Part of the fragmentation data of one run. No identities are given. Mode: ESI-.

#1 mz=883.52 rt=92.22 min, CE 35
strong (>30%): 329.28 465.32 627.39 721.59
medium (5-30%): 311.66 328.54 391.38 464.02 553.42 556.54 571.21 703.74 803.45 812.17 831.87 832.69 837.51 865.90
weak (<5%): 327.16 329.90 626.29 766.72

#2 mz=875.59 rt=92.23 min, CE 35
strong (>30%): 815.49
medium (5-30%): 413.51 436.75 438.59 483.45 597.37 695.24 728.29 733.48 795.92 816.50 831.40
weak (<5%): 439.32 580.16 617.48 721.66 801.11 836.94 839.47

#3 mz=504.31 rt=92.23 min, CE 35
strong (>30%): 438.35
medium (5-30%): 307.31 308.33
weak (<5%): 280.41 309.28 470.17

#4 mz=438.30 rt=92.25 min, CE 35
strong (>30%): 377.34
weak (<5%): 140.06 378.38 395.42

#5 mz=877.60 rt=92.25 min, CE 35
strong (>30%): 438.46 817.47 818.55
medium (5-30%): 377.48 437.55 526.03 535.35 694.47 725.22 726.28 804.91 814.42 816.44 827.65 833.42 841.40
weak (<5%): 268.95 279.24 310.26 443.59 834.83 858.30

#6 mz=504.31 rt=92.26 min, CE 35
strong (>30%): 307.36
medium (5-30%): 279.39
weak (<5%): 436.40 468.19

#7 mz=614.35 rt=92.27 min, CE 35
strong (>30%): 554.43

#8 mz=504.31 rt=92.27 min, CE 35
strong (>30%): 438.38
medium (5-30%): 308.35 470.28
weak (<5%): 307.39 309.41 468.29

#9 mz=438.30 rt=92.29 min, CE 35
strong (>30%): 377.34
weak (<5%): 139.94 378.34 395.36

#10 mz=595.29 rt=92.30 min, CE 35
strong (>30%): 241.06 279.33 315.10
medium (5-30%): 223.05 333.10
weak (<5%): 415.24 576.69

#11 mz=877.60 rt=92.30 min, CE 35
strong (>30%): 438.32 818.46 819.50
medium (5-30%): 255.31 375.37 377.42 383.31 391.38 439.34 461.37 534.66 553.31 597.46 623.25 727.00 747.72 805.57 817.44 820.53 834.66 859.88
weak (<5%): 807.50

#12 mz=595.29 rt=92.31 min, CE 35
strong (>30%): 222.97 241.02 279.31 315.11
medium (5-30%): 280.26 316.05 333.21
weak (<5%): 241.98 259.01 415.43

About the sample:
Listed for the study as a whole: food metagenome, blank sample
Instrument: LTQ-FT (Thermo Fisher Scientific)
Sample: food: Pork hum; organism: food metagenome
Dataset: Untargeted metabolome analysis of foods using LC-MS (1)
